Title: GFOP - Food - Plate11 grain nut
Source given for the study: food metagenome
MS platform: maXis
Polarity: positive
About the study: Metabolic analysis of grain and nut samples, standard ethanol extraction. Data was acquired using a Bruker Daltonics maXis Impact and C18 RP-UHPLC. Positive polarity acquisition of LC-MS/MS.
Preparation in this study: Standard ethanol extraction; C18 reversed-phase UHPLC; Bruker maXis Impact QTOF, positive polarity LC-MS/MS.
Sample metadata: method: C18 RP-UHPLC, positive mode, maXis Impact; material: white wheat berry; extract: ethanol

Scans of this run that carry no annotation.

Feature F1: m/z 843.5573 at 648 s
843.5544,100.00
600.5079,5.31
599.5038,5.15
87.0476,4.17
649.4153,3.54
533.3295,3.43
417.2489,3.11
603.5374,3.11
591.3722,2.76
765.4983,2.71
475.2850,2.62
707.4617,2.60
261.1728,2.10
841.0711,2.07
184.0725,2.04
601.5149,2.04
200.1207,1.97
820.5573,1.97

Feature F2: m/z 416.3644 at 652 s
151.0754,100.00
150.0679,57.47
416.3647,52.15
191.1068,31.69
152.0801,12.96
177.0917,9.50
163.0760,6.74
192.1095,5.08
122.0729,4.74

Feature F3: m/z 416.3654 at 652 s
151.0752,100.00
150.0673,55.37
416.3645,40.82
191.1069,29.05
152.0796,11.86
177.0907,6.92
163.0757,6.46
122.0722,5.26

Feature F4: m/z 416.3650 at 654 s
151.0750,100.00
150.0679,56.10
416.3646,36.30
191.1069,29.54
152.0804,10.66
122.0711,6.46
192.1113,5.46
123.0821,5.31
163.0766,5.29
149.0973,5.05
107.0482,4.02

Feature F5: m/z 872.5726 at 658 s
872.5750,100.00
615.4996,6.56
591.5024,4.66
575.5015,4.39
417.2480,4.32
707.4529,4.01
533.3311,3.90
87.0448,3.76
591.3667,3.67
475.2830,3.61
649.4118,3.27
616.4976,2.88
576.5115,2.62
313.2760,2.46
870.5906,2.32
870.0988,2.28
117.0895,2.27
765.4972,2.25

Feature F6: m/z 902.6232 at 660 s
902.6194,100.00
737.4893,2.96
505.3344,2.65
621.4176,2.63
679.4645,2.51
157.1034,2.06
563.3672,2.04

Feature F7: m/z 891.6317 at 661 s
679.4598,100.00
621.4182,92.58
117.0925,88.53
233.1764,80.62
175.1346,73.97
447.2956,66.85
505.3388,62.01
186.1272,58.69
563.3705,55.37
737.5071,52.54
795.5468,46.68
157.1220,45.92
680.4642,45.65
389.2531,40.04
738.5029,35.45
735.4866,33.67
331.2049,33.15
888.5537,32.64

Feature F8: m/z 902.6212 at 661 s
902.6224,100.00
621.4151,5.68
601.5163,4.25
99.0820,3.00
109.1064,2.82

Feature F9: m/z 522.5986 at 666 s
522.5991,100.00
381.3302,4.15

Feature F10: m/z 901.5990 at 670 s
901.5958,100.00
617.5150,5.07
602.5213,4.24
200.1238,3.83
601.5201,3.77
99.0818,3.71
707.4576,3.56
261.2238,3.50
616.5043,3.50
533.3378,3.26
575.5105,2.76
650.4164,2.67
475.2829,2.58
618.5073,2.58
899.1177,2.49
603.5287,2.46
175.1320,2.40

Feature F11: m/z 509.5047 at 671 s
254.2484,100.00
282.2788,91.41
271.2755,20.86
283.2817,16.94
255.2522,16.28
299.3072,14.64
253.2645,11.86
226.2162,11.76
281.2933,8.91
310.3142,7.01
509.5065,6.70
300.3098,5.23

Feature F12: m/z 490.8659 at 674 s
491.2966,100.00

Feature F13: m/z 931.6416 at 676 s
931.6328,100.00
601.5242,5.86
603.5380,5.76
649.4210,5.54
533.3370,4.51
475.2889,4.35
707.4540,4.12
823.5288,3.57
604.5431,3.19
708.4537,3.12
157.1241,3.09
341.1955,2.74
87.0461,2.64
615.5106,2.58
591.3787,2.54
591.4991,2.51
389.2433,2.45

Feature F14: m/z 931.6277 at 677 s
931.6271,100.00
603.5346,9.84
601.5205,7.19
200.1235,6.48
475.2863,5.95
928.6444,5.17
649.4094,3.89
823.5513,3.74
765.5065,3.55
591.3687,3.18
476.2915,3.02
766.5018,2.99
417.2478,2.90
605.5477,2.90
575.5102,2.83
604.5278,2.77
533.3398,2.65
929.1526,2.65

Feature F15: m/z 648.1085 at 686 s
648.4414,100.00
648.1061,91.41
647.4302,13.85
647.7661,8.15

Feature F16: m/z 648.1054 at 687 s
648.1080,100.00
621.4260,3.44

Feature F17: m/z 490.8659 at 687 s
491.3029,100.00

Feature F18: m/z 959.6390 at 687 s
959.6396,100.00
603.5296,6.90
957.6779,5.71
604.5431,4.85
505.3170,3.52
175.1360,3.20
87.0455,3.16
823.5453,3.12
707.4497,3.02
563.3758,2.94
591.3754,2.94
258.1607,2.84
881.5809,2.73
939.6055,2.73

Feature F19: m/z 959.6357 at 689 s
959.6367,100.00
603.5323,4.80
604.5302,4.74
475.2867,4.71
707.4459,4.30
157.1225,3.94
957.1634,3.67
765.4950,3.38
447.2924,3.11
476.2921,3.11
602.5312,2.99
99.0808,2.84
957.6481,2.84
795.5468,2.78
591.3762,2.46

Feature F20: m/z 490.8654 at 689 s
491.2989,100.00

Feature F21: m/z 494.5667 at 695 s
494.5671,100.00
270.3145,1.86
491.3095,1.80

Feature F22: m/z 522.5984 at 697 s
522.5987,100.00
381.3335,4.64

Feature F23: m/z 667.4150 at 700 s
510.5563,100.00

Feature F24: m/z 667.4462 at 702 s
667.4505,100.00
510.5600,7.25
651.7825,6.06
652.0954,3.58
665.5225,3.24

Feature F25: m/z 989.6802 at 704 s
989.6710,100.00
707.4702,4.05

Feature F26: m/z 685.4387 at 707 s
685.4358,100.00

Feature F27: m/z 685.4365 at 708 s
685.4366,100.00

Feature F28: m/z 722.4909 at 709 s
685.4370,100.00
551.3289,39.65
607.3922,39.58
663.4550,28.03
686.4413,25.34
495.2670,25.17
608.3963,16.33
664.4577,15.77
552.3338,12.55
496.2712,9.28

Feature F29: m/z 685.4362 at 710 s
685.4362,100.00

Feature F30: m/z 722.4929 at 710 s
685.4374,100.00
607.3909,38.13
551.3292,33.91
663.4549,30.54
495.2668,27.56
686.4398,25.56
608.3948,17.76
552.3331,13.07
664.4581,11.88
496.2713,8.30
439.2076,4.63
